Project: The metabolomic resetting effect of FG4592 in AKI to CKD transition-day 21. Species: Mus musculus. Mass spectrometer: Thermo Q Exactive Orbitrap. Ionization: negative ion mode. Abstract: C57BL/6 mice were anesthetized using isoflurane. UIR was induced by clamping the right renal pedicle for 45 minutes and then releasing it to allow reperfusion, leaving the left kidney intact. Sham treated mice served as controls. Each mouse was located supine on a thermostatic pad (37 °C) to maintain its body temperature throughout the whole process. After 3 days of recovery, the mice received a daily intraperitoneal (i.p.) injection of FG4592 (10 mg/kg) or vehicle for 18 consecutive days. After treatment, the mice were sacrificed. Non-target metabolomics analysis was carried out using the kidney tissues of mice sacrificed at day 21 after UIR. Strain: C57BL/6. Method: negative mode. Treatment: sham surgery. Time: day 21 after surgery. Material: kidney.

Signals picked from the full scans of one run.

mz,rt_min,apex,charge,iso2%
260.024,5.48,3.1e4,-,-
92.673,5.48,2.6e4,-,-
159.085,5.49,9.3e4,-,-
379.115,5.49,3.6e4,-,-
323.074,5.49,3.5e4,-,-
382.994,5.49,3.4e4,-,-
367.030,5.49,3.4e4,-,-
332.077,5.49,2.8e4,-,-
450.108,5.50,2.6e4,-,-
300.182,5.50,1.5e5,1,-
296.100,5.51,1.3e5,-,-
176.057,5.51,5.8e4,-,-
301.093,5.51,4.0e4,-,-
347.099,5.51,2.2e5,1,-
358.151,5.51,3.4e4,-,-
188.002,5.53,3.1e4,-,-
137.023,5.53,2.8e5,-,-
230.049,5.53,3.3e4,-,-
180.029,5.53,3.2e4,-,-
117.018,5.54,2.7e5,-,-
264.101,5.54,3.4e4,-,-
264.001,5.54,2.6e4,-,-
234.081,5.55,3.0e4,-,-
281.108,5.55,1.3e5,1,-
436.173,5.55,1.1e5,1,-
410.150,5.55,4.0e4,-,-
263.098,5.56,2.2e5,-,-
411.110,5.56,3.2e4,-,-
141.920,5.56,2.9e4,-,-
182.027,5.56,4.4e4,-,-
209.045,5.57,4.6e4,-,-
295.016,5.57,3.9e4,-,-
322.036,5.57,4.2e4,-,-
226.018,5.57,3.5e4,-,-
289.051,5.57,2.7e4,-,-
341.085,5.58,8.3e4,-,-
221.093,5.59,3.1e4,-,-
160.043,5.60,3.1e4,-,-
143.914,5.60,4.6e5,-,-
300.182,5.60,1.3e5,1,-
